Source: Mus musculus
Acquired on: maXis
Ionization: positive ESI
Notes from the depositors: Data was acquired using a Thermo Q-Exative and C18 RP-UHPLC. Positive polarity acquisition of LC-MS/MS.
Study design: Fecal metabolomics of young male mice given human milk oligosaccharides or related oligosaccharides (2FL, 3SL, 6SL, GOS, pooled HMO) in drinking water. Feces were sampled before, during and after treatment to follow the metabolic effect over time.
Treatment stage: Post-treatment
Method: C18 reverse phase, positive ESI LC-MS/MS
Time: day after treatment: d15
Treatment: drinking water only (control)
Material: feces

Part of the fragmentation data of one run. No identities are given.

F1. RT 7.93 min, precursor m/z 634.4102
```text
634.4061 ... 100
605.4075 ... 7
605.9076 ... 5
157.1208 ... 4
99.0841 ... 3
301.1363 ... 3
259.1480 ... 3
103.0401 ... 3
158.9639 ... 3
117.0915 ... 2
353.2339 ... 2
375.1989 ... 2
156.9837 ... 2
571.3636 ... 2
```

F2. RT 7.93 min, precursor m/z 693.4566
```text
693.4559 ... 100
657.4124 ... 12
690.4385 ... 11
321.2102 ... 7
689.9312 ... 7
691.4717 ... 6
357.2355 ... 6
656.4231 ... 6
185.9569 ... 5
414.8503 ... 5
157.1057 ... 5
131.0695 ... 5
140.0677 ... 5
657.9352 ... 5
```

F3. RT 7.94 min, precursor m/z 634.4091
```text
634.4091 ... 100
605.4050 ... 9
605.9109 ... 5
433.2414 ... 4
317.1617 ... 4
115.0727 ... 3
598.9039 ... 3
158.9625 ... 3
351.2495 ... 2
301.1391 ... 2
373.2215 ... 2
375.2060 ... 2
99.0828 ... 2
463.2811 ... 2
```

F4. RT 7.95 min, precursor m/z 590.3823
```text
554.3717 ... 100
590.3837 ... 78
554.8719 ... 63
555.8746 ... 14
555.3782 ... 13
305.2565 ... 13
309.1924 ... 11
267.1227 ... 10
306.2422 ... 10
277.0614 ... 10
442.2677 ... 10
533.0076 ... 10
304.2590 ... 9
588.8741 ... 9
```

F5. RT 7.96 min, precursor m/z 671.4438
```text
671.4445 ... 100
668.4069 ... 12
634.9203 ... 12
634.4008 ... 11
131.0711 ... 6
408.1001 ... 6
432.2951 ... 6
623.9012 ... 6
317.1535 ... 5
132.0683 ... 5
479.8096 ... 5
285.1740 ... 5
396.8300 ... 5
472.7467 ... 5
```

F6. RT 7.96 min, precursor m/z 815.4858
```text
815.4872 ... 100
803.9788 ... 15
812.4830 ... 15
812.9913 ... 12
424.1693 ... 12
804.4888 ... 9
505.3431 ... 8
371.2386 ... 8
308.0729 ... 7
811.9761 ... 7
117.0953 ... 7
289.2031 ... 7
201.0812 ... 7
606.3784 ... 7
```

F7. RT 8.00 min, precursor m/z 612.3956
```text
612.3931 ... 100
583.3868 ... 11
583.8998 ... 6
117.0531 ... 6
552.0284 ... 4
552.4264 ... 4
123.0902 ... 4
453.2802 ... 4
477.2895 ... 4
584.9008 ... 4
593.3904 ... 4
184.9796 ... 4
438.2757 ... 4
282.0637 ... 4
```

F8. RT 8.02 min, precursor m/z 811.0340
```text
811.0310 ... 100
807.9992 ... 9
808.4860 ... 9
389.2520 ... 9
343.2218 ... 9
809.5227 ... 7
157.1257 ... 7
804.4869 ... 7
727.8330 ... 6
99.0762 ... 6
117.0921 ... 6
108.0898 ... 6
487.3238 ... 6
479.2174 ... 6
```

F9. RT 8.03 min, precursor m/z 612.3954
```text
612.3923 ... 100
583.3903 ... 13
583.8914 ... 8
584.4026 ... 6
333.2449 ... 5
554.3623 ... 4
327.2239 ... 4
343.2216 ... 4
574.3886 ... 4
419.2469 ... 4
109.1049 ... 4
552.6973 ... 4
566.3857 ... 4
343.1985 ... 4
```

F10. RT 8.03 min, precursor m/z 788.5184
```text
788.5173 ... 100
117.0896 ... 6
785.4830 ... 6
786.4697 ... 5
389.2510 ... 4
785.9736 ... 4
157.1207 ... 4
233.1819 ... 4
108.0877 ... 4
393.2193 ... 4
326.0119 ... 3
488.7951 ... 3
317.2028 ... 3
699.4672 ... 3
```

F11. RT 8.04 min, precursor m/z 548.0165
```text
545.4009 ... 100
546.4039 ... 35
548.0197 ... 16
544.6555 ... 10
144.0760 ... 9
402.1819 ... 9
409.7682 ... 8
145.0879 ... 8
326.2057 ... 8
373.8168 ... 7
469.2670 ... 7
82.9450 ... 7
217.1302 ... 7
271.1292 ... 7
```

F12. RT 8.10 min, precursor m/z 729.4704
```text
729.4660 ... 100
700.4711 ... 8
389.2475 ... 4
447.2970 ... 3
255.1557 ... 3
700.9582 ... 3
574.4193 ... 3
117.0954 ... 3
681.3992 ... 3
653.4094 ... 2
305.1659 ... 2
235.7298 ... 2
376.2426 ... 2
665.8929 ... 2
```

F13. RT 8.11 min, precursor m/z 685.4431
```text
685.4421 ... 100
117.0899 ... 5
303.1460 ... 3
649.4301 ... 3
656.9370 ... 3
175.1289 ... 2
593.3518 ... 2
157.1258 ... 2
656.4371 ... 2
233.1744 ... 2
625.3905 ... 2
683.4215 ... 2
108.0834 ... 2
133.0890 ... 2
```

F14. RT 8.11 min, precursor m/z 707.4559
```text
707.4540 ... 100
678.9520 ... 5
447.2909 ... 5
679.4603 ... 4
678.4530 ... 4
327.2349 ... 3
319.2012 ... 3
175.1332 ... 3
678.5298 ... 2
290.1368 ... 2
516.3430 ... 2
157.1217 ... 2
463.2650 ... 2
637.3712 ... 2
```

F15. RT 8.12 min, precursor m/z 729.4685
```text
729.4664 ... 100
117.0942 ... 9
233.1790 ... 8
313.1971 ... 7
700.4658 ... 6
113.0712 ... 5
419.1494 ... 5
421.2331 ... 5
721.5516 ... 5
598.3282 ... 5
683.0068 ... 5
158.9701 ... 5
503.3038 ... 5
727.5013 ... 5
```

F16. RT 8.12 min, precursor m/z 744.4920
```text
744.4913 ... 100
117.0931 ... 9
707.4436 ... 6
708.4594 ... 5
505.3353 ... 5
144.0744 ... 5
187.0075 ... 4
719.8105 ... 4
341.2286 ... 3
351.1821 ... 3
632.7353 ... 3
685.5393 ... 3
102.0666 ... 3
337.2158 ... 3
```

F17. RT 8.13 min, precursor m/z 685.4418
```text
685.4400 ... 100
656.4387 ... 5
656.9426 ... 3
117.0938 ... 2
361.1855 ... 2
157.1205 ... 2
325.2183 ... 2
372.2307 ... 2
657.4479 ... 2
303.1418 ... 1
659.4132 ... 1
664.1078 ... 1
651.3948 ... 1
316.8768 ... 1
```

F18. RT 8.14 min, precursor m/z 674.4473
```text
103.0384 ... 100
593.3491 ... 81
535.3051 ... 78
361.1830 ... 70
205.1079 ... 54
373.2373 ... 54
478.2744 ... 53
477.2623 ... 52
419.2228 ... 51
105.0728 ... 50
594.3567 ... 48
652.3846 ... 48
175.1362 ... 46
317.1919 ... 43
```

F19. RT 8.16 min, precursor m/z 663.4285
```text
663.4287 ... 100
634.9292 ... 5
634.4219 ... 4
117.0937 ... 3
313.2053 ... 3
375.1956 ... 2
317.1486 ... 2
463.3049 ... 2
608.3576 ... 2
310.1647 ... 2
459.2973 ... 2
637.4161 ... 2
369.2570 ... 2
337.2076 ... 2
```

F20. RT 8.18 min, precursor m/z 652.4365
```text
433.2408 ... 100
103.0375 ... 79
375.2069 ... 59
596.0554 ... 51
331.2093 ... 47
161.0813 ... 45
550.3397 ... 44
649.9075 ... 43
619.3875 ... 43
649.4312 ... 41
491.2776 ... 38
434.2495 ... 38
581.3401 ... 38
519.1476 ... 37
```

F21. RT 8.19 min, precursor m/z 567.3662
```text
567.3629 ... 100
300.8875 ... 29
144.0779 ... 26
158.9635 ... 20
390.8635 ... 18
304.1931 ... 18
565.3573 ... 16
345.2358 ... 16
389.2434 ... 16
321.1702 ... 15
108.0867 ... 15
107.9700 ... 15
548.9791 ... 15
565.0055 ... 15
```

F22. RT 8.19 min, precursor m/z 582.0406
```text
582.0385 ... 100
579.3464 ... 56
301.1386 ... 35
506.3293 ... 27
542.3355 ... 26
580.0292 ... 24
577.3007 ... 23
400.7642 ... 20
580.3423 ... 20
183.0828 ... 20
541.3187 ... 20
555.6647 ... 19
557.7473 ... 19
450.8224 ... 19
```

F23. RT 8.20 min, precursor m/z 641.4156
```text
641.4166 ... 100
612.9125 ... 6
581.7062 ... 6
331.1766 ... 4
345.1915 ... 4
447.2693 ... 4
87.0485 ... 4
625.1135 ... 4
337.0980 ... 4
361.2183 ... 3
359.2223 ... 3
233.1515 ... 3
426.2529 ... 3
582.0693 ... 3
```

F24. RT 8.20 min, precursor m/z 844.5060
```text
844.5077 ... 100
758.0099 ... 13
833.5168 ... 11
840.5552 ... 10
833.0067 ... 8
834.0240 ... 8
842.0774 ... 7
632.9312 ... 6
424.1591 ... 6
387.2379 ... 6
719.9762 ... 5
812.4802 ... 5
840.9794 ... 5
802.0274 ... 5
```

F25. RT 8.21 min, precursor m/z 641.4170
```text
641.4161 ... 100
612.4163 ... 7
389.2168 ... 6
612.9252 ... 5
144.0838 ... 4
523.3325 ... 4
477.2996 ... 4
447.2872 ... 4
603.4127 ... 4
623.4079 ... 3
108.0918 ... 3
138.0633 ... 3
470.2948 ... 3
581.3767 ... 3
```

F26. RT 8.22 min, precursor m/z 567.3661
```text
567.3624 ... 100
565.3619 ... 32
226.9487 ... 29
543.3251 ... 23
175.1358 ... 21
102.0666 ... 21
87.0633 ... 20
118.0999 ... 20
514.6644 ... 20
439.2961 ... 19
469.2779 ... 19
158.9669 ... 18
224.9982 ... 18
320.8781 ... 18
```

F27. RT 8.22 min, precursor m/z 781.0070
```text
781.0042 ... 100
751.5040 ... 10
108.0857 ... 8
117.0923 ... 7
751.9959 ... 7
133.0869 ... 6
720.4777 ... 6
233.1754 ... 6
435.2141 ... 5
701.4277 ... 5
137.0607 ... 5
575.3202 ... 4
319.1353 ... 4
372.9297 ... 4
```

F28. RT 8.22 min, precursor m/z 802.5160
```text
802.5158 ... 100
157.1058 ... 6
117.0904 ... 6
157.1257 ... 5
175.1313 ... 5
663.4431 ... 4
435.2720 ... 4
465.2086 ... 3
769.4448 ... 3
773.6086 ... 3
797.9152 ... 3
144.0840 ... 3
380.2556 ... 3
174.0630 ... 3
```

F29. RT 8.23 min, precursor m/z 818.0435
```text
818.0394 ... 100
447.2904 ... 9
815.4832 ... 7
177.1160 ... 7
815.0048 ... 5
175.1355 ... 5
625.3834 ... 5
816.4954 ... 5
815.5386 ... 5
137.1050 ... 4
698.4194 ... 4
107.9907 ... 4
755.0381 ... 4
816.0063 ... 4
```

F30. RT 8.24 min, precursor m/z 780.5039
```text
780.5038 ... 100
117.0888 ... 4
108.0857 ... 4
233.1775 ... 3
157.1207 ... 3
377.1749 ... 3
751.5091 ... 3
667.3884 ... 2
116.0629 ... 2
103.0350 ... 2
147.0822 ... 2
332.2186 ... 2
656.7521 ... 2
263.0542 ... 2
```

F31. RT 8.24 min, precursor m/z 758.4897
```text
758.4892 ... 100
729.4914 ... 4
108.0857 ... 4
103.0390 ... 4
755.4521 ... 3
729.9980 ... 3
739.4525 ... 3
313.1971 ... 3
226.9525 ... 2
175.1338 ... 2
682.4303 ... 2
146.0930 ... 2
331.0348 ... 2
117.0989 ... 2
```

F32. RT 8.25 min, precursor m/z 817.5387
```text
817.5375 ... 100
815.9809 ... 10
815.4839 ... 10
814.9836 ... 8
117.0923 ... 6
331.1997 ... 5
206.1387 ... 5
175.1349 ... 5
87.0447 ... 5
371.2347 ... 4
308.1096 ... 4
650.7391 ... 4
157.1044 ... 4
294.2179 ... 4
```

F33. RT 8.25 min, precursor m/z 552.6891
```text
552.6865 ... 100
389.2456 ... 22
115.0734 ... 21
451.2549 ... 17
107.0219 ... 17
550.6617 ... 17
145.9081 ... 17
247.0925 ... 16
528.3605 ... 16
302.2200 ... 15
517.8396 ... 15
405.2657 ... 15
517.3421 ... 15
486.8327 ... 15
```

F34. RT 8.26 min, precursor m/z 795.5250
```text
795.5233 ... 100
792.0074 ... 6
115.0749 ... 4
758.9827 ... 4
793.4736 ... 4
87.0447 ... 4
175.1374 ... 4
108.0898 ... 3
764.7704 ... 3
792.9671 ... 3
788.0959 ... 3
349.1883 ... 3
758.4688 ... 3
144.0792 ... 3
```

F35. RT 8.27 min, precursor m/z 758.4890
```text
758.4884 ... 100
117.0914 ... 5
447.2907 ... 4
115.0754 ... 4
275.1075 ... 3
186.1243 ... 3
729.4912 ... 3
756.4564 ... 3
722.4786 ... 2
333.1509 ... 2
388.0478 ... 2
103.0415 ... 2
108.0840 ... 2
653.4066 ... 2
```

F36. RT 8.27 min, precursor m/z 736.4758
```text
736.4758 ... 100
707.9803 ... 5
175.1325 ... 4
117.0906 ... 3
707.4636 ... 3
708.4753 ... 3
177.1122 ... 3
505.3217 ... 2
108.0827 ... 2
463.2735 ... 2
163.0967 ... 2
195.1492 ... 2
579.3432 ... 2
639.4188 ... 2
```

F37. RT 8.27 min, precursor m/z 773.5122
```text
773.5124 ... 100
175.1310 ... 5
447.2885 ... 5
770.5056 ... 4
131.0737 ... 4
117.0947 ... 4
769.9797 ... 4
609.3502 ... 3
603.4069 ... 3
631.8408 ... 3
667.3851 ... 3
736.9747 ... 3
737.0164 ... 3
177.1202 ... 3
```

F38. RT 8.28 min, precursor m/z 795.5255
```text
795.5232 ... 100
659.2861 ... 10
660.2993 ... 8
758.4875 ... 6
793.4824 ... 4
725.4506 ... 4
175.1357 ... 4
621.6038 ... 3
725.9595 ... 3
770.4485 ... 3
331.2164 ... 3
447.2985 ... 3
484.9481 ... 3
374.1089 ... 3
```

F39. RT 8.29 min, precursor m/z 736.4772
```text
736.4758 ... 100
707.4742 ... 3
117.0929 ... 3
463.2558 ... 2
708.4846 ... 2
405.2979 ... 2
233.1751 ... 2
707.9787 ... 2
551.3410 ... 2
615.3949 ... 2
639.7162 ... 2
313.1974 ... 1
158.9727 ... 1
707.3370 ... 1
```

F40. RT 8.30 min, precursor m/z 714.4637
```text
714.4622 ... 100
117.0918 ... 4
685.4459 ... 4
103.0384 ... 2
712.4250 ... 2
303.1423 ... 2
115.0779 ... 2
361.1790 ... 2
389.2546 ... 2
686.9979 ... 2
108.0857 ... 2
373.2255 ... 1
477.2656 ... 1
215.1431 ... 1
```

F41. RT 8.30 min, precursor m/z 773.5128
```text
773.5112 ... 100
736.4785 ... 7
133.0928 ... 5
736.9805 ... 3
737.4725 ... 3
80.0557 ... 3
117.0898 ... 3
505.3415 ... 3
769.9788 ... 3
730.1146 ... 3
84.0477 ... 3
595.3741 ... 3
610.3898 ... 3
769.5027 ... 3
```

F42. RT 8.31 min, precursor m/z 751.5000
```text
751.4998 ... 100
715.4647 ... 6
748.4562 ... 5
714.4711 ... 4
117.0912 ... 3
175.1348 ... 3
133.0855 ... 3
714.9713 ... 3
621.4237 ... 2
244.1671 ... 2
99.0802 ... 2
118.0956 ... 2
157.1057 ... 2
331.2083 ... 2
```

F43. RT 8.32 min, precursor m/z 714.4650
```text
714.4648 ... 100
685.9554 ... 4
477.2631 ... 3
361.1794 ... 3
175.1349 ... 3
99.0816 ... 3
108.0837 ... 2
709.4361 ... 2
593.3378 ... 2
331.2166 ... 2
619.4016 ... 2
117.0898 ... 2
685.4647 ... 2
686.9597 ... 2
```

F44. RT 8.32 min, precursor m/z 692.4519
```text
692.4506 ... 100
663.4429 ... 5
175.1302 ... 5
663.9518 ... 4
664.4421 ... 4
656.4351 ... 2
491.2776 ... 2
161.0819 ... 2
176.1361 ... 2
133.0857 ... 2
433.2388 ... 2
610.3954 ... 2
375.1972 ... 2
108.0837 ... 2
```

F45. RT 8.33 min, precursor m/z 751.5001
```text
751.5013 ... 100
714.4954 ... 3
715.4744 ... 3
748.9850 ... 3
283.1750 ... 3
658.0784 ... 3
166.1223 ... 3
233.1754 ... 3
240.9182 ... 3
715.9849 ... 3
134.0566 ... 3
173.0993 ... 3
601.7968 ... 2
714.9437 ... 2
```

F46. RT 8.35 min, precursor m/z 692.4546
```text
692.4544 ... 100
663.4505 ... 5
117.0913 ... 3
690.4419 ... 2
663.9592 ... 2
175.1323 ... 2
317.1564 ... 2
233.1801 ... 2
103.0397 ... 2
276.0945 ... 2
497.2914 ... 2
434.2477 ... 2
580.3846 ... 2
389.2550 ... 2
```

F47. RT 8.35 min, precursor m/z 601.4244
```text
117.0925 ... 100
447.2968 ... 84
563.3784 ... 79
389.2561 ... 71
505.3410 ... 67
175.1363 ... 63
429.2912 ... 51
599.6902 ... 48
301.1423 ... 46
390.2547 ... 43
579.3698 ... 43
319.2620 ... 41
445.2809 ... 38
87.0439 ... 34
```

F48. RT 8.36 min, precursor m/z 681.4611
```text
607.3665 ... 100
665.4098 ... 77
433.2361 ... 76
679.4443 ... 74
679.7776 ... 70
608.3704 ... 59
678.4306 ... 58
491.2882 ... 57
375.2011 ... 48
117.0898 ... 48
678.0692 ... 47
612.4025 ... 43
663.4014 ... 43
547.3090 ... 42
```

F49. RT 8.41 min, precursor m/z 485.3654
```text
485.3658 ... 100
483.3794 ... 9
331.2637 ... 8
421.0009 ... 8
246.1125 ... 8
301.2070 ... 8
483.2603 ... 8
200.1491 ... 7
262.2298 ... 7
331.1371 ... 7
445.7715 ... 7
225.9894 ... 7
305.1932 ... 7
439.7480 ... 7
```

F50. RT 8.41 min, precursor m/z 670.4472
```text
670.4456 ... 100
641.4404 ... 8
642.4480 ... 6
641.9470 ... 5
117.0934 ... 5
668.4139 ... 5
610.0689 ... 5
117.0517 ... 4
535.3534 ... 3
563.3853 ... 3
634.9369 ... 3
429.2872 ... 3
389.2187 ... 3
650.6265 ... 3
```

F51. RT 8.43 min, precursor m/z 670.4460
```text
670.4451 ... 100
641.4390 ... 7
641.9469 ... 5
303.1858 ... 4
667.4228 ... 4
642.4481 ... 4
610.4061 ... 3
614.7402 ... 3
373.2446 ... 3
390.2237 ... 3
668.0842 ... 3
331.2140 ... 3
325.2167 ... 3
666.9338 ... 3
```

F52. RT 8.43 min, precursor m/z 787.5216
```text
787.5203 ... 100
759.0208 ... 4
157.1258 ... 4
758.5194 ... 4
147.0650 ... 3
115.0758 ... 3
117.0921 ... 3
186.1250 ... 3
759.5156 ... 3
87.0459 ... 2
103.0402 ... 2
389.2517 ... 2
283.1906 ... 2
550.1748 ... 2
```

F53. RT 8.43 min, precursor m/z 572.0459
```text
572.0461 ... 100
447.3028 ... 28
570.3846 ... 26
570.5433 ... 20
565.3158 ... 17
117.0962 ... 17
301.2154 ... 16
133.0865 ... 16
569.5382 ... 15
569.3853 ... 14
118.0951 ... 13
437.2369 ... 13
411.2520 ... 13
509.3023 ... 13
```

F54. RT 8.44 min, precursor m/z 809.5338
```text
809.5341 ... 100
781.0429 ... 4
581.3690 ... 3
371.2398 ... 3
780.5302 ... 3
725.4457 ... 3
761.6838 ... 3
667.3986 ... 3
121.0865 ... 3
151.0674 ... 3
108.0831 ... 3
115.0791 ... 2
157.1055 ... 2
177.1476 ... 2
```

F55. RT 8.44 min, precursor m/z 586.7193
```text
586.7169 ... 100
329.2481 ... 20
519.2684 ... 18
301.2201 ... 18
526.2818 ... 18
118.1059 ... 17
585.0089 ... 16
382.2199 ... 16
131.0941 ... 16
527.6965 ... 15
540.3480 ... 15
245.1375 ... 15
351.2392 ... 15
463.3004 ... 15
```

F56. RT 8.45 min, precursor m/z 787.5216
```text
787.5198 ... 100
758.5176 ... 4
175.1363 ... 4
363.2038 ... 3
759.0162 ... 3
233.1867 ... 3
739.4457 ... 2
157.1217 ... 2
177.1133 ... 2
711.4410 ... 2
206.1501 ... 2
331.2148 ... 2
682.4000 ... 2
186.1264 ... 2
```

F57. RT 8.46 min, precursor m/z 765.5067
```text
765.5060 ... 100
186.1320 ... 4
103.0396 ... 3
117.0914 ... 3
405.2188 ... 3
564.3937 ... 2
191.0958 ... 2
108.0855 ... 2
743.4627 ... 2
447.2539 ... 2
449.2763 ... 2
763.4504 ... 2
215.1428 ... 2
377.2272 ... 2
```

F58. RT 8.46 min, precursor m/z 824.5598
```text
824.5565 ... 100
814.5327 ... 5
822.0227 ... 5
822.4938 ... 4
821.0202 ... 4
97.0813 ... 3
274.9743 ... 3
787.5117 ... 3
195.1129 ... 3
331.2138 ... 3
775.6600 ... 3
697.4409 ... 3
108.0850 ... 3
799.4871 ... 3
```

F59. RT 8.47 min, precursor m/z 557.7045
```text
557.7033 ... 100
301.2144 ... 51
302.2211 ... 16
240.9191 ... 13
509.3016 ... 10
222.9096 ... 9
131.0689 ... 9
144.0739 ... 9
241.1199 ... 9
505.3348 ... 9
534.3245 ... 9
103.0383 ... 9
262.1427 ... 9
313.2175 ... 8
```

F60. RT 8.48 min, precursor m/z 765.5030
```text
765.5021 ... 100
736.9923 ... 6
99.0807 ... 4
736.5016 ... 3
405.2167 ... 3
117.0902 ... 3
108.0857 ... 3
291.2176 ... 2
347.1736 ... 2
233.1811 ... 2
186.1207 ... 2
377.2205 ... 2
737.4911 ... 2
437.1927 ... 2
```
